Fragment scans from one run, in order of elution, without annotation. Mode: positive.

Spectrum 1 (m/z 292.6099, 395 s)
89.0593 : 100.0
62.9285 : 38.3
60.0803 : 29.6
71.0851 : 28.8
69.0693 : 26.2
95.0846 : 23.0
133.0858 : 22.6
81.0691 : 21.2
67.0536 : 19.1
73.0278 : 18.8
83.0848 : 17.9
91.0537 : 17.0
109.1007 : 16.6
71.0487 : 15.9
197.0803 : 14.4
70.0653 : 14.3
87.0437 : 14.1
79.0536 : 13.9
77.0378 : 13.8
85.1004 : 13.7
64.9267 : 13.3
93.0687 : 12.6
107.0844 : 9.1
123.1171 : 8.9
121.1000 : 8.4
123.0800 : 8.3
105.0686 : 8.1
60.0436 : 7.9
184.0725 : 7.7
97.0648 : 7.0
88.0749 : 6.7
97.1008 : 6.4
73.0643 : 6.3
90.9757 : 6.2
65.0380 : 6.0
80.0504 : 5.7

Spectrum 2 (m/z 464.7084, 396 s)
89.0592 : 100.0
62.9285 : 33.0
60.0807 : 26.6
71.0852 : 24.8
81.0694 : 23.9
133.0850 : 22.0
69.0694 : 21.8
67.0538 : 21.5
95.0850 : 17.9
77.0383 : 17.7
73.0279 : 17.6
91.0539 : 16.8
87.0437 : 15.0
83.0852 : 13.2
109.1009 : 13.0
71.0485 : 12.3
197.0800 : 11.9
70.0645 : 11.5
79.0537 : 11.2
64.9265 : 11.1
73.0644 : 10.3
93.0688 : 9.8
85.1009 : 9.1
105.0689 : 8.9
184.0724 : 8.5
97.1005 : 7.3
121.1001 : 7.0
60.0448 : 6.6
107.0847 : 6.3
65.0379 : 6.2
119.0845 : 5.8
90.9764 : 5.6
109.0647 : 5.4
97.0656 : 5.3
101.0590 : 5.2
109.0276 : 5.2

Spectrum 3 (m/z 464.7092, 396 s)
89.0593 : 100.0
60.0802 : 27.7
71.0850 : 26.8
62.9285 : 26.7
81.0696 : 22.9
69.0696 : 20.8
95.0848 : 20.6
73.0278 : 17.7
67.0541 : 17.4
133.0863 : 17.4
71.0489 : 16.9
64.9264 : 15.5
77.0381 : 15.0
83.0850 : 14.9
91.0536 : 14.6
87.0437 : 13.3
197.0796 : 12.7
70.0649 : 12.6
79.0536 : 12.2
109.1003 : 12.0
93.0693 : 9.9
85.1001 : 9.1
73.0647 : 8.7
105.0693 : 8.5
184.0718 : 8.4
97.1007 : 7.3
107.0846 : 7.2
121.1002 : 6.9
123.1166 : 6.3
123.0795 : 5.7
97.0648 : 5.6
119.0840 : 5.6
60.0444 : 5.2
109.0271 : 4.7
69.0339 : 4.6
65.0383 : 4.3

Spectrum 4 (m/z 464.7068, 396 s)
89.0594 : 100.0
62.9286 : 28.8
60.0804 : 25.9
71.0855 : 24.6
133.0854 : 22.3
95.0853 : 18.3
67.0540 : 18.3
69.0694 : 18.1
73.0279 : 18.1
77.0381 : 17.3
81.0695 : 17.2
71.0485 : 16.5
87.0436 : 15.1
64.9265 : 15.1
79.0536 : 13.2
91.0537 : 11.3
197.0801 : 11.2
85.1006 : 11.1
109.1002 : 10.9
93.0693 : 10.8
73.0640 : 10.7
70.0647 : 10.6
83.0845 : 10.2
184.0721 : 8.6
97.1005 : 8.4
121.1001 : 7.1
88.0750 : 6.9
105.0686 : 6.6
109.0274 : 6.5
107.0841 : 6.2
123.1157 : 6.0
60.0436 : 5.8
65.0383 : 5.5
135.1157 : 5.5
83.0489 : 5.4
123.0797 : 5.2

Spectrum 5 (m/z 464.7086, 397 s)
89.0594 : 100.0
62.9286 : 23.9
60.0803 : 22.1
71.0852 : 21.9
133.0854 : 20.8
81.0691 : 19.7
69.0697 : 19.1
95.0852 : 18.3
67.0538 : 17.5
71.0486 : 15.4
73.0278 : 15.4
87.0437 : 14.6
77.0379 : 14.2
91.0542 : 13.8
109.1001 : 12.9
197.0804 : 12.5
83.0849 : 11.9
64.9268 : 11.6
70.0653 : 11.6
79.0541 : 9.5
93.0695 : 8.9
85.1007 : 8.7
73.0646 : 7.6
109.0275 : 7.0
97.0644 : 6.4
60.0448 : 6.4
105.0692 : 6.3
107.0834 : 6.3
184.0727 : 6.2
97.0996 : 6.1
121.1004 : 5.3
123.0792 : 4.9
94.0654 : 4.5
119.0844 : 4.3
88.0751 : 4.2
65.0383 : 4.2

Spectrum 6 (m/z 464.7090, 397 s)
89.0593 : 100.0
62.9287 : 27.4
133.0864 : 20.5
71.0852 : 19.9
81.0693 : 18.8
95.0850 : 18.5
60.0805 : 17.6
69.0696 : 17.2
87.0438 : 16.3
67.0539 : 16.1
77.0384 : 14.3
71.0489 : 13.2
91.0540 : 12.6
109.1008 : 12.3
64.9270 : 11.7
83.0847 : 11.0
70.0654 : 11.0
73.0647 : 10.8
85.1008 : 10.6
73.0277 : 10.6
93.0689 : 9.8
79.0537 : 9.7
197.0801 : 9.2
97.1005 : 8.7
184.0719 : 7.3
107.0841 : 7.0
60.0445 : 6.7
65.0380 : 6.5
123.0804 : 6.4
105.0694 : 6.1
121.1006 : 6.1
97.0642 : 6.1
109.0284 : 6.0
88.0747 : 4.9
90.0625 : 4.8
94.0652 : 4.6

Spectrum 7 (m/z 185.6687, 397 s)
89.0594 : 100.0
62.9284 : 26.8
71.0850 : 24.5
133.0855 : 19.5
67.0537 : 19.1
69.0694 : 18.2
81.0695 : 15.4
95.0847 : 15.1
71.0486 : 14.0
60.0806 : 13.3
73.0280 : 12.5
87.0436 : 12.1
91.0533 : 12.1
64.9266 : 11.5
109.1011 : 11.5
70.0653 : 11.1
77.0383 : 11.0
73.0644 : 10.4
79.0537 : 10.2
83.0848 : 9.0
93.0689 : 8.6
85.1009 : 7.9
97.1009 : 7.3
107.0844 : 6.6
123.0807 : 5.7
105.0686 : 5.5
121.0994 : 5.3
109.0277 : 5.0
184.0722 : 4.9
119.0841 : 4.7
123.1161 : 4.7
113.0585 : 4.4
97.0650 : 4.3
65.0381 : 4.3
88.0748 : 4.1
117.0674 : 4.1

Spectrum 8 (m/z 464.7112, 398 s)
89.0592 : 100.0
62.9287 : 28.1
71.0852 : 21.4
67.0536 : 19.7
95.0846 : 18.0
69.0695 : 16.6
73.0284 : 15.8
133.0856 : 15.7
81.0692 : 14.2
87.0433 : 13.8
60.0803 : 13.4
109.1001 : 11.3
83.0857 : 10.8
77.0383 : 10.1
85.1009 : 10.0
71.0492 : 10.0
91.0537 : 10.0
70.0646 : 9.8
64.9266 : 9.0
79.0540 : 8.9
93.0691 : 7.7
73.0641 : 7.5
105.0685 : 7.3
197.0795 : 6.6
184.0721 : 6.1
107.0848 : 6.0
123.0796 : 5.5
60.0454 : 5.3
97.1010 : 5.3
121.0995 : 4.9
65.0382 : 4.4
109.0281 : 4.4
119.0846 : 4.2
90.0627 : 3.9
97.0634 : 3.7
135.1153 : 3.6

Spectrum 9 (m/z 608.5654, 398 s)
89.0594 : 100.0
62.9286 : 23.6
71.0852 : 20.9
67.0538 : 19.7
95.0847 : 17.6
133.0861 : 17.0
69.0697 : 15.0
81.0690 : 14.7
73.0279 : 14.3
83.0850 : 12.2
60.0805 : 11.6
87.0435 : 10.9
85.1008 : 10.6
64.9270 : 10.1
71.0489 : 9.6
91.0535 : 9.5
77.0381 : 9.4
79.0535 : 9.0
70.0641 : 8.7
109.1010 : 8.2
93.0684 : 7.7
197.0795 : 7.7
184.0723 : 7.0
107.0846 : 6.8
73.0645 : 6.4
121.1009 : 6.2
97.0649 : 5.7
105.0690 : 5.3
90.0626 : 4.4
123.0797 : 4.4
97.0999 : 4.3
119.0847 : 4.3
60.0437 : 4.3
109.0276 : 4.2
65.0378 : 4.1
123.1150 : 3.5

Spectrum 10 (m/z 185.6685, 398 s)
89.0592 : 100.0
62.9287 : 25.7
71.0851 : 24.2
133.0856 : 23.7
67.0537 : 21.1
69.0695 : 17.5
81.0694 : 17.2
95.0847 : 16.6
73.0280 : 15.9
91.0543 : 14.8
77.0382 : 13.6
87.0434 : 13.5
83.0855 : 13.5
64.9270 : 12.6
71.0486 : 11.7
79.0537 : 11.5
60.0805 : 11.3
70.0651 : 11.1
85.1009 : 10.9
93.0693 : 9.6
109.1005 : 9.5
73.0642 : 8.1
184.0721 : 7.8
121.1005 : 7.1
107.0845 : 6.9
97.1002 : 6.8
88.0755 : 6.5
123.0797 : 6.4
105.0691 : 6.4
97.0655 : 6.4
65.0380 : 6.1
60.0435 : 5.6
83.0492 : 5.5
101.0596 : 5.5
90.0628 : 5.4
119.0838 : 5.0

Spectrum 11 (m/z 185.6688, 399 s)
89.0595 : 100.0
62.9286 : 24.5
71.0854 : 22.7
133.0855 : 20.6
69.0696 : 18.3
95.0849 : 16.9
73.0282 : 16.2
81.0698 : 14.9
67.0537 : 13.4
87.0434 : 12.7
83.0847 : 11.8
77.0380 : 11.2
91.0539 : 10.8
70.0648 : 10.7
64.9268 : 10.5
109.1001 : 10.4
79.0542 : 10.3
71.0487 : 9.6
85.1006 : 8.9
60.0805 : 7.5
93.0695 : 7.2
73.0646 : 6.9
107.0849 : 6.8
97.1016 : 6.8
123.0797 : 6.2
121.1001 : 5.3
60.0437 : 5.2
105.0684 : 5.2
97.0647 : 4.9
65.0383 : 4.8
184.0717 : 4.6
90.0632 : 3.9
80.0511 : 3.9
101.0596 : 3.9
109.0275 : 3.6
88.0747 : 3.6

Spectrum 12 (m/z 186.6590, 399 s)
89.0594 : 100.0
71.0851 : 25.3
62.9287 : 22.5
133.0854 : 20.3
67.0540 : 16.9
81.0693 : 15.9
73.0276 : 15.6
95.0847 : 15.6
69.0694 : 14.2
87.0435 : 13.2
77.0380 : 12.3
85.1010 : 11.8
60.0803 : 11.7
109.1001 : 10.5
83.0850 : 10.4
64.9267 : 9.9
91.0538 : 8.6
93.0690 : 8.6
79.0539 : 8.5
71.0493 : 8.2
70.0655 : 7.5
105.0692 : 6.5
107.0848 : 6.5
184.0726 : 5.6
65.0380 : 5.6
97.1002 : 5.6
121.0997 : 5.4
119.0847 : 5.3
97.0645 : 5.1
60.0451 : 5.0
88.0748 : 4.4
73.0644 : 4.1
123.1160 : 3.9
123.0804 : 3.6
135.1154 : 3.5
101.0587 : 3.5

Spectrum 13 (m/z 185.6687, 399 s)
89.0593 : 100.0
71.0851 : 22.1
62.9285 : 18.9
67.0534 : 15.8
69.0693 : 15.8
73.0279 : 15.1
95.0845 : 14.5
133.0856 : 14.3
81.0694 : 14.0
87.0434 : 10.6
91.0536 : 9.9
79.0539 : 9.6
71.0486 : 9.2
83.0847 : 9.1
64.9271 : 9.0
77.0380 : 8.3
70.0652 : 7.8
109.1005 : 7.8
184.0718 : 7.8
60.0807 : 7.5
85.1007 : 7.3
107.0843 : 6.0
60.0440 : 5.4
97.1004 : 5.2
72.0809 : 5.1
93.0688 : 5.0
105.0698 : 4.8
121.1000 : 4.7
119.0847 : 4.4
65.0387 : 4.2
90.0627 : 4.0
97.0649 : 3.8
73.0650 : 3.8
88.0752 : 3.5
80.0517 : 3.1
135.1155 : 3.0

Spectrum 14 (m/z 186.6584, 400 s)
89.0592 : 100.0
62.9287 : 21.5
71.0851 : 18.2
133.0861 : 17.1
95.0846 : 15.6
67.0538 : 14.5
81.0694 : 13.2
69.0693 : 12.7
73.0279 : 11.5
83.0850 : 11.4
91.0540 : 11.1
87.0439 : 10.6
64.9269 : 10.3
77.0384 : 9.6
79.0536 : 8.6
109.1007 : 8.6
71.0485 : 8.2
70.0655 : 7.3
93.0690 : 7.1
60.0807 : 6.6
85.1009 : 6.5
121.1002 : 6.2
97.1008 : 5.8
107.0844 : 5.2
60.0437 : 5.0
90.0619 : 4.8
123.0798 : 4.6
184.0717 : 4.6
105.0688 : 4.1
65.0381 : 4.0
73.0645 : 3.8
101.0596 : 3.8
123.1149 : 3.8
88.0747 : 3.7
94.0652 : 3.6
90.9749 : 3.5

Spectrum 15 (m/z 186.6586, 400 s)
89.0592 : 100.0
62.9284 : 21.9
71.0850 : 17.9
69.0697 : 16.0
95.0849 : 15.8
67.0540 : 15.7
133.0860 : 14.9
81.0697 : 14.8
73.0280 : 13.6
87.0437 : 11.3
83.0847 : 11.1
91.0538 : 10.1
77.0386 : 9.9
79.0538 : 8.8
70.0652 : 8.7
60.0804 : 8.4
109.0997 : 8.2
85.1003 : 8.1
64.9266 : 7.9
71.0487 : 7.7
107.0845 : 6.2
93.0688 : 6.1
73.0644 : 6.0
97.0642 : 5.8
60.0440 : 5.6
97.1006 : 5.6
105.0697 : 5.5
121.1003 : 5.0
184.0721 : 4.5
119.0844 : 4.5
123.0787 : 4.4
90.0631 : 4.3
65.0383 : 4.0
80.0500 : 3.7
101.0596 : 3.3
88.0754 : 3.3

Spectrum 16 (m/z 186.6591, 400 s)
89.0595 : 100.0
71.0853 : 18.5
62.9287 : 17.2
133.0857 : 17.1
81.0694 : 14.6
67.0538 : 13.5
95.0853 : 13.4
69.0697 : 12.3
91.0536 : 12.1
77.0382 : 11.7
73.0279 : 11.0
79.0541 : 10.5
60.0806 : 10.0
83.0847 : 9.5
87.0435 : 9.4
85.1003 : 8.1
109.1001 : 8.1
64.9268 : 7.7
70.0655 : 6.4
107.0843 : 6.3
71.0485 : 6.2
97.1007 : 5.3
93.0687 : 4.8
105.0688 : 4.7
90.0632 : 4.5
60.0448 : 4.4
121.1002 : 4.4
73.0642 : 4.2
65.0380 : 4.1
88.0751 : 4.0
184.0738 : 3.8
97.0654 : 3.4
123.0804 : 3.3
119.0846 : 3.2
123.1155 : 3.0
80.0500 : 3.0

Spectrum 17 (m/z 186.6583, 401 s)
89.0593 : 100.0
62.9284 : 24.0
71.0851 : 19.8
133.0854 : 18.6
81.0693 : 17.5
69.0694 : 16.2
67.0539 : 15.9
95.0846 : 14.5
73.0281 : 13.0
87.0437 : 11.3
91.0537 : 10.7
79.0535 : 9.9
64.9265 : 9.8
77.0377 : 9.6
83.0851 : 9.4
60.0808 : 8.6
70.0649 : 8.0
85.1006 : 7.7
93.0688 : 7.4
109.0999 : 7.0
71.0486 : 6.3
107.0844 : 5.7
184.0724 : 5.3
105.0691 : 5.3
121.0996 : 5.0
97.0639 : 5.0
119.0847 : 4.8
60.0445 : 4.6
73.0646 : 4.5
97.1004 : 4.4
90.0631 : 4.2
123.0792 : 4.0
123.1170 : 3.9
135.1157 : 3.8
65.0383 : 3.7
101.0586 : 3.4

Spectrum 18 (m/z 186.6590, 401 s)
89.0592 : 100.0
62.9285 : 20.2
133.0851 : 17.4
71.0851 : 17.1
95.0851 : 14.8
69.0696 : 14.4
67.0537 : 12.1
81.0692 : 11.7
87.0435 : 10.9
73.0277 : 10.4
77.0380 : 10.0
91.0539 : 9.0
71.0488 : 8.7
64.9269 : 8.2
93.0692 : 7.8
83.0849 : 7.7
109.1009 : 7.6
60.0805 : 7.4
70.0653 : 7.4
79.0540 : 7.4
60.0444 : 6.4
85.1008 : 6.1
105.0685 : 5.6
97.0656 : 5.6
107.0842 : 4.6
184.0725 : 4.5
65.0383 : 4.5
123.0797 : 4.5
72.0827 : 4.3
121.0995 : 4.3
97.1004 : 4.3
119.0843 : 4.1
90.0626 : 3.7
88.0753 : 3.7
80.0512 : 3.6
123.1151 : 3.4

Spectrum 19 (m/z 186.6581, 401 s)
89.0593 : 100.0
62.9286 : 20.5
71.0853 : 20.3
81.0689 : 17.0
69.0696 : 16.9
133.0855 : 15.5
67.0540 : 14.9
95.0849 : 12.9
87.0438 : 12.3
79.0541 : 10.3
91.0534 : 10.2
83.0847 : 9.3
64.9266 : 9.3
73.0281 : 9.1
77.0383 : 8.9
109.1004 : 8.0
70.0646 : 7.6
93.0691 : 6.9
60.0803 : 6.7
85.1006 : 6.5
71.0491 : 6.0
107.0845 : 5.7
97.1003 : 5.5
184.0729 : 5.5
60.0441 : 5.2
65.0383 : 4.6
121.1002 : 4.4
105.0698 : 4.2
123.1154 : 4.1
123.0806 : 4.0
73.0643 : 4.0
90.0619 : 3.1
119.0845 : 3.1
97.0645 : 3.0
135.1158 : 3.0
90.9759 : 3.0

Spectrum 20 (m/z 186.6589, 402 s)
89.0594 : 100.0
62.9286 : 21.5
71.0850 : 19.0
69.0696 : 16.1
67.0538 : 15.3
95.0849 : 15.1
81.0688 : 13.7
133.0856 : 13.3
91.0537 : 12.2
83.0851 : 10.4
87.0436 : 10.4
73.0278 : 10.4
77.0381 : 10.3
70.0652 : 9.5
109.1006 : 9.0
85.1006 : 8.6
64.9265 : 8.5
71.0485 : 8.5
60.0805 : 8.1
79.0537 : 7.3
107.0845 : 7.2
93.0688 : 7.0
184.0730 : 6.3
121.0999 : 6.1
97.1005 : 5.9
88.0755 : 5.0
105.0699 : 4.8
123.1163 : 4.5
65.0382 : 4.4
123.0792 : 4.4
60.0445 : 4.3
109.0657 : 3.6
131.0814 : 3.6
119.0845 : 3.5
90.0623 : 3.5
97.0647 : 3.3

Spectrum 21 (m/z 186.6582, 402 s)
89.0593 : 100.0
62.9286 : 18.3
71.0852 : 18.3
67.0538 : 17.9
81.0694 : 16.8
69.0696 : 16.1
95.0847 : 15.0
133.0856 : 11.8
77.0379 : 10.9
87.0437 : 10.8
91.0537 : 10.8
64.9267 : 10.8
93.0694 : 10.4
83.0848 : 10.2
73.0282 : 9.7
109.1003 : 9.2
79.0538 : 8.9
70.0654 : 7.5
71.0485 : 6.9
60.0807 : 6.8
184.0720 : 6.8
121.1006 : 6.6
107.0844 : 6.6
85.1007 : 6.6
119.0838 : 6.3
60.0450 : 6.1
105.0689 : 6.1
65.0380 : 5.7
88.0751 : 5.4
97.0640 : 5.2
97.1005 : 5.0
73.0648 : 4.8
123.0803 : 4.6
90.0627 : 4.6
123.1163 : 4.0
72.0808 : 3.7

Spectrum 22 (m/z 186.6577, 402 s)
89.0592 : 100.0
71.0851 : 20.2
62.9285 : 19.3
95.0846 : 15.7
67.0539 : 14.9
81.0696 : 14.5
133.0857 : 14.3
69.0695 : 13.2
77.0382 : 12.4
83.0850 : 12.0
85.1006 : 11.9
87.0438 : 11.9
91.0537 : 11.4
109.1004 : 10.8
73.0279 : 10.1
79.0538 : 9.6
64.9267 : 8.9
97.1002 : 8.7
70.0658 : 8.4
93.0689 : 8.0
71.0488 : 7.4
60.0802 : 7.1
60.0439 : 6.4
97.0650 : 6.2
121.1004 : 5.6
107.0851 : 5.4
123.0799 : 5.4
184.0723 : 5.0
85.0643 : 4.7
65.0384 : 4.6
109.0650 : 4.5
119.0849 : 4.4
101.0594 : 4.3
88.0753 : 4.2
135.1162 : 4.1
73.0643 : 4.1

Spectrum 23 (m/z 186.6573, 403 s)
89.0593 : 100.0
71.0851 : 20.5
62.9285 : 20.0
133.0860 : 18.1
95.0848 : 15.2
69.0693 : 14.2
67.0537 : 13.7
87.0437 : 12.1
81.0692 : 11.9
71.0492 : 11.2
77.0379 : 11.0
91.0537 : 10.3
83.0850 : 10.3
70.0653 : 10.1
64.9266 : 9.9
109.1001 : 9.8
85.1007 : 9.0
79.0537 : 8.4
121.1000 : 7.6
93.0684 : 7.6
73.0279 : 7.4
184.0723 : 7.3
60.0803 : 7.3
97.1008 : 6.8
107.0845 : 6.8
123.0800 : 5.4
60.0444 : 5.3
97.0640 : 5.3
119.0852 : 5.1
80.0498 : 4.5
65.0390 : 4.2
105.0693 : 3.9
101.0593 : 3.8
123.1163 : 3.7
90.0621 : 3.6
73.0655 : 3.6

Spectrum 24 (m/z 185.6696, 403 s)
89.0595 : 100.0
71.0855 : 19.8
81.0695 : 17.8
62.9283 : 16.7
133.0858 : 16.4
67.0539 : 16.3
69.0696 : 15.6
95.0851 : 14.5
109.1003 : 12.8
83.0845 : 12.1
91.0537 : 11.8
87.0440 : 11.5
77.0382 : 10.3
85.1011 : 9.5
64.9267 : 9.5
70.0653 : 9.5
73.0280 : 9.0
184.0723 : 8.4
71.0488 : 8.3
93.0687 : 7.7
97.1003 : 7.3
79.0538 : 7.3
60.0807 : 7.1
60.0443 : 6.9
107.0838 : 6.6
123.0804 : 5.9
105.0692 : 5.4
73.0648 : 5.4
97.0643 : 5.2
121.0997 : 5.0
88.0743 : 4.1
65.0388 : 4.0
119.0845 : 4.0
90.0627 : 3.9
123.1160 : 3.7
72.0825 : 3.7

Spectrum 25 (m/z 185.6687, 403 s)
89.0594 : 100.0
71.0853 : 20.8
69.0696 : 20.6
62.9286 : 19.9
67.0537 : 18.7
81.0694 : 18.6
95.0846 : 17.2
133.0852 : 16.0
77.0381 : 13.5
109.1004 : 13.1
83.0847 : 12.9
64.9268 : 11.1
70.0651 : 11.0
91.0533 : 9.4
87.0433 : 9.3
79.0535 : 8.7
93.0693 : 8.7
85.1004 : 8.6
60.0806 : 7.8
107.0843 : 7.2
184.0723 : 6.3
121.1002 : 6.2
73.0281 : 6.2
71.0490 : 6.1
123.0806 : 6.1
97.0644 : 6.0
97.1003 : 5.8
123.1161 : 5.2
105.0699 : 5.0
119.0843 : 4.5
90.9761 : 4.4
65.0381 : 4.3
60.0447 : 4.2
90.0624 : 4.0
80.0496 : 3.8
111.0427 : 3.7

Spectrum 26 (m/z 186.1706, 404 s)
89.0595 : 100.0
62.9287 : 27.5
71.0851 : 23.4
69.0694 : 17.2
67.0540 : 16.9
77.0383 : 16.3
95.0849 : 15.2
83.0848 : 15.0
81.0694 : 14.9
87.0434 : 14.7
133.0860 : 13.9
70.0649 : 11.6
109.1006 : 11.3
91.0532 : 10.8
71.0491 : 9.9
79.0540 : 9.9
73.0278 : 9.6
85.1008 : 9.5
60.0806 : 8.7
107.0846 : 8.1
184.0717 : 7.7
123.0804 : 7.6
64.9268 : 7.6
121.1004 : 7.0
93.0689 : 6.9
97.1007 : 6.8
105.0692 : 6.6
60.0440 : 6.4
73.0641 : 5.5
123.1165 : 5.4
90.0623 : 5.0
88.0754 : 4.9
97.0660 : 4.7
119.0849 : 4.4
85.0638 : 4.4
135.1157 : 4.3

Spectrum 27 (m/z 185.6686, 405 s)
89.0593 : 100.0
62.9282 : 26.4
71.0854 : 25.0
95.0846 : 21.9
67.0537 : 20.1
69.0691 : 19.3
81.0694 : 18.1
133.0855 : 15.1
87.0438 : 13.4
64.9266 : 12.9
109.1009 : 11.6
77.0378 : 11.4
85.1006 : 11.2
91.0543 : 10.7
73.0283 : 10.5
83.0848 : 9.6
121.1000 : 9.6
79.0539 : 9.6
60.0804 : 9.4
97.1001 : 9.0
71.0488 : 8.3
70.0647 : 8.1
60.0439 : 8.1
93.0690 : 7.7
107.0851 : 7.5
105.0695 : 7.4
73.0647 : 6.8
123.0806 : 6.3
184.0733 : 6.1
65.0379 : 6.1
88.0752 : 4.9
119.0852 : 4.9
80.0508 : 4.7
97.0651 : 4.6
101.0593 : 4.3
90.0635 : 4.1

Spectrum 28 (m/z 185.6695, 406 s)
89.0593 : 100.0
71.0852 : 30.8
62.9288 : 29.1
81.0694 : 24.4
95.0847 : 24.1
69.0693 : 22.3
67.0537 : 19.6
133.0860 : 18.9
87.0438 : 15.4
91.0534 : 15.1
77.0384 : 14.6
85.1004 : 13.6
109.1007 : 13.6
73.0276 : 12.4
83.0852 : 12.3
64.9268 : 12.1
70.0656 : 11.4
60.0803 : 11.1
79.0536 : 10.8
107.0843 : 9.8
121.1010 : 9.4
93.0689 : 9.0
184.0728 : 8.9
88.0747 : 8.9
97.1003 : 8.1
71.0485 : 7.6
123.0789 : 7.5
60.0451 : 6.3
94.0656 : 5.5
65.0380 : 5.4
97.0642 : 5.2
73.0642 : 5.2
123.1151 : 5.2
119.0849 : 5.1
83.0494 : 5.0
111.0794 : 4.9

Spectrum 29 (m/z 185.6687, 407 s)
89.0591 : 100.0
71.0852 : 35.9
62.9286 : 35.5
69.0693 : 26.3
81.0693 : 25.0
95.0849 : 24.1
67.0536 : 21.0
87.0434 : 17.9
133.0848 : 16.7
109.1004 : 16.6
64.9267 : 16.1
70.0650 : 16.0
91.0538 : 15.9
85.1006 : 15.6
79.0535 : 13.7
83.0855 : 13.6
77.0379 : 13.6
73.0283 : 13.6
184.0723 : 13.4
71.0489 : 12.2
121.1000 : 11.9
93.0695 : 11.6
105.0688 : 10.5
60.0805 : 10.2
107.0847 : 10.1
97.1001 : 9.7
123.0798 : 8.8
119.0842 : 7.9
123.1161 : 7.9
97.0644 : 7.5
65.0381 : 7.2
111.0809 : 7.0
94.0653 : 6.9
83.0483 : 6.8
88.0750 : 6.6
60.0440 : 6.1

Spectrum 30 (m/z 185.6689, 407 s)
89.0594 : 100.0
62.9285 : 39.0
71.0851 : 34.7
81.0696 : 30.9
95.0843 : 26.3
69.0698 : 25.3
67.0538 : 24.0
83.0848 : 23.5
133.0860 : 19.4
64.9269 : 18.9
109.1004 : 18.7
70.0649 : 18.3
87.0437 : 17.2
91.0539 : 16.7
73.0283 : 15.8
79.0536 : 15.0
60.0801 : 14.7
77.0379 : 14.5
85.1015 : 13.6
97.1005 : 12.2
184.0726 : 11.0
123.0801 : 10.2
93.0688 : 9.9
121.1001 : 9.6
107.0843 : 9.5
71.0487 : 9.4
60.0443 : 9.3
105.0694 : 8.9
97.0647 : 8.7
119.0842 : 7.5
123.1168 : 7.4
65.0383 : 7.1
80.0496 : 7.0
88.0748 : 6.9
96.0856 : 6.8
83.0496 : 6.6

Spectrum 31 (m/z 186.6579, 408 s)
89.0592 : 100.0
62.9285 : 42.7
71.0852 : 32.7
69.0696 : 31.2
67.0538 : 25.9
81.0691 : 25.9
95.0848 : 25.4
83.0851 : 19.9
133.0861 : 19.3
87.0439 : 18.7
64.9268 : 18.1
91.0535 : 17.8
85.1006 : 17.3
109.1002 : 16.2
70.0648 : 16.1
77.0379 : 14.5
60.0803 : 14.4
65.0378 : 12.3
71.0483 : 12.2
97.1008 : 11.7
73.0288 : 11.4
184.0723 : 11.0
107.0847 : 10.8
79.0540 : 10.6
97.0648 : 10.5
60.0440 : 10.5
123.0798 : 10.4
93.0695 : 9.9
105.0686 : 9.3
121.0997 : 8.8
88.0751 : 7.5
101.0597 : 6.8
119.0840 : 6.6
135.1156 : 6.4
72.0828 : 5.9
111.0801 : 5.7

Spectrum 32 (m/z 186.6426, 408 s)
89.0512 : 100.0
62.9231 : 39.3
71.0785 : 36.7
69.0634 : 29.1
81.0616 : 28.9
95.0762 : 26.2
67.0478 : 24.9
83.0773 : 20.2
133.0740 : 19.8
77.0309 : 19.6
70.0583 : 18.2
91.0451 : 17.7
109.0904 : 17.6
85.0930 : 16.4
87.0356 : 15.9
64.9209 : 15.2
79.0463 : 14.8
93.0607 : 14.1
71.0424 : 14.1
73.0211 : 13.2
107.0747 : 11.8
60.0750 : 11.7
97.0916 : 11.4
65.0324 : 10.1
184.0556 : 10.0
105.0596 : 9.6
97.0555 : 9.2
123.0680 : 8.6
121.0889 : 8.5
88.0668 : 7.7
60.0392 : 7.3
73.0587 : 6.9
123.1045 : 6.8
101.0500 : 6.7
83.0401 : 6.2
80.0415 : 6.1

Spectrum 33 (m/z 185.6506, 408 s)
89.0506 : 100.0
62.9225 : 36.5
71.0781 : 32.3
81.0615 : 25.6
67.0472 : 24.7
83.0766 : 21.2
69.0626 : 21.0
95.0759 : 20.6
87.0350 : 19.4
91.0447 : 17.5
133.0727 : 17.2
85.0925 : 17.2
70.0582 : 16.0
77.0297 : 15.8
64.9202 : 14.9
60.0748 : 14.1
71.0417 : 14.0
109.0896 : 13.2
121.0875 : 12.8
93.0595 : 12.1
79.0465 : 11.6
73.0206 : 11.0
123.0680 : 10.4
107.0743 : 9.7
97.0904 : 9.1
105.0593 : 8.2
119.0721 : 7.9
184.0549 : 7.6
97.0553 : 7.0
135.1022 : 6.9
73.0575 : 6.4
60.0385 : 6.4
80.0423 : 6.3
123.1042 : 6.2
94.0557 : 5.9
72.0746 : 5.6

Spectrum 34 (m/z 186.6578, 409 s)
89.0591 : 100.0
62.9284 : 39.1
71.0849 : 32.6
81.0694 : 30.9
69.0693 : 25.5
67.0535 : 23.9
77.0379 : 19.2
95.0848 : 19.0
133.0851 : 18.9
83.0847 : 18.4
109.1001 : 18.2
64.9269 : 17.2
91.0536 : 16.8
87.0431 : 16.2
85.1007 : 15.5
70.0651 : 15.1
93.0690 : 13.8
73.0272 : 13.2
79.0542 : 12.9
107.0846 : 10.9
71.0486 : 10.5
60.0804 : 10.2
184.0721 : 10.0
97.1008 : 8.8
97.0653 : 8.4
119.0844 : 8.0
121.1003 : 7.8
88.0752 : 7.5
60.0440 : 7.0
123.0799 : 7.0
105.0691 : 7.0
72.0829 : 6.8
74.0963 : 6.3
135.1152 : 6.0
90.0624 : 5.9
83.0488 : 5.8

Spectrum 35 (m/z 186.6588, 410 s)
89.0591 : 100.0
62.9285 : 44.9
71.0850 : 35.3
81.0696 : 29.9
95.0846 : 28.8
69.0693 : 26.2
67.0541 : 24.1
83.0849 : 23.7
109.0998 : 20.7
77.0380 : 20.6
64.9268 : 19.8
91.0534 : 16.3
87.0437 : 15.7
133.0855 : 15.3
79.0537 : 15.1
93.0690 : 15.1
70.0649 : 15.0
60.0803 : 13.6
97.1003 : 13.6
107.0839 : 13.0
184.0724 : 12.8
71.0483 : 12.1
85.1000 : 12.0
73.0275 : 11.7
88.0751 : 9.2
60.0452 : 9.0
97.0646 : 8.5
65.0379 : 8.0
121.1006 : 8.0
80.0490 : 7.1
73.0645 : 7.0
85.0639 : 6.7
123.1163 : 6.7
123.0802 : 6.5
131.0829 : 6.5
111.0805 : 6.3

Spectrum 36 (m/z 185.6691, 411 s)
89.0592 : 100.0
71.0853 : 50.0
62.9285 : 46.6
67.0538 : 31.9
81.0693 : 28.6
69.0696 : 27.9
95.0848 : 27.6
91.0540 : 22.6
77.0383 : 22.3
133.0858 : 20.5
83.0850 : 19.3
85.1006 : 18.3
64.9269 : 17.0
87.0435 : 17.0
79.0535 : 15.4
93.0692 : 15.1
73.0279 : 14.7
70.0648 : 14.5
109.1003 : 14.3
60.0801 : 13.8
184.0723 : 13.0
121.0999 : 12.5
71.0485 : 12.0
97.1007 : 11.0
60.0448 : 10.4
65.0378 : 10.1
123.0793 : 10.0
107.0849 : 9.9
123.1165 : 9.8
119.0845 : 9.7
135.1150 : 9.6
72.0814 : 8.9
105.0693 : 8.3
90.9766 : 8.1
88.0748 : 7.8
74.0959 : 7.4

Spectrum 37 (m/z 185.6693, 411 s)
89.0590 : 100.0
62.9285 : 41.7
71.0852 : 41.2
67.0536 : 29.8
69.0696 : 29.7
95.0854 : 28.5
81.0696 : 27.1
83.0850 : 22.9
109.1003 : 19.6
70.0647 : 19.3
64.9269 : 18.9
77.0383 : 18.6
87.0435 : 18.1
133.0864 : 17.6
79.0538 : 17.6
93.0690 : 16.6
73.0282 : 16.5
91.0538 : 16.4
85.1004 : 15.1
107.0844 : 14.1
60.0802 : 14.1
71.0488 : 12.8
184.0724 : 12.7
97.1007 : 10.4
121.1002 : 10.0
60.0440 : 9.2
101.0592 : 9.1
123.1161 : 9.1
97.0637 : 8.3
65.0379 : 8.1
123.0795 : 7.8
105.0692 : 7.8
88.0751 : 7.6
119.0846 : 7.1
94.0646 : 7.0
73.0648 : 6.5

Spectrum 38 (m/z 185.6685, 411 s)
89.0594 : 100.0
62.9286 : 43.7
71.0850 : 43.0
69.0696 : 40.3
67.0538 : 35.7
81.0693 : 35.3
95.0850 : 25.0
77.0382 : 23.6
109.1004 : 21.6
73.0281 : 21.4
83.0849 : 19.2
79.0538 : 18.2
87.0437 : 18.1
85.1009 : 18.1
133.0857 : 17.1
60.0806 : 16.7
70.0648 : 16.2
64.9267 : 15.5
71.0486 : 15.2
91.0537 : 14.7
93.0689 : 14.3
107.0845 : 12.1
121.1001 : 11.9
97.1009 : 11.8
105.0683 : 11.5
123.0795 : 11.4
184.0725 : 11.0
123.1159 : 10.3
97.0644 : 10.0
88.0749 : 9.8
60.0436 : 9.7
73.0648 : 9.4
119.0841 : 8.7
90.9747 : 8.5
135.1155 : 8.4
80.0498 : 7.8

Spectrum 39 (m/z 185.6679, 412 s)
89.0594 : 100.0
62.9284 : 45.7
71.0850 : 41.6
95.0849 : 35.0
69.0694 : 34.6
67.0540 : 31.2
81.0693 : 29.2
77.0381 : 23.2
109.1001 : 20.3
83.0849 : 20.2
64.9270 : 19.4
133.0855 : 19.1
85.1003 : 18.7
91.0535 : 18.2
71.0488 : 17.6
93.0689 : 17.4
70.0655 : 17.2
79.0534 : 15.4
73.0281 : 14.3
87.0435 : 13.1
107.0838 : 12.0
60.0810 : 11.6
97.1004 : 11.4
121.0995 : 11.4
184.0723 : 10.6
105.0693 : 10.6
119.0843 : 10.4
123.0794 : 9.3
60.0441 : 9.3
65.0378 : 8.4
97.0648 : 7.2
123.1154 : 7.1
135.1167 : 6.8
72.0817 : 6.5
83.0488 : 6.3
80.0484 : 6.0

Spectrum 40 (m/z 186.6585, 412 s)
89.0592 : 100.0
62.9285 : 45.9
71.0850 : 41.0
67.0538 : 37.4
69.0695 : 34.8
81.0692 : 31.3
77.0382 : 27.1
95.0846 : 25.7
83.0850 : 22.6
79.0538 : 20.5
91.0540 : 20.1
70.0648 : 19.7
109.1000 : 19.5
87.0442 : 19.1
64.9261 : 18.4
85.1010 : 18.2
133.0866 : 17.4
71.0488 : 16.2
60.0806 : 15.6
97.1001 : 15.3
73.0282 : 14.7
93.0688 : 13.7
184.0716 : 11.5
123.0795 : 11.3
121.0998 : 11.0
60.0444 : 10.7
105.0684 : 9.7
107.0849 : 9.5
97.0649 : 9.3
73.0641 : 8.3
119.0845 : 8.2
123.1153 : 8.1
135.1158 : 7.9
111.0440 : 7.4
65.0384 : 7.2
88.0750 : 6.6

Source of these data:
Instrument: 6540 Q-TOF LC/MS
Preparation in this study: Purified toxin standards analysed by reverse-phase LC-MS/MS on an Agilent 6540 Q-TOF.
This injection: run type: standard; material: azaspiracid AZA-6
Project: MetaboLights MTBLS599 - GNPS Marine toxins spectral database for dereplication purpose
MassIVE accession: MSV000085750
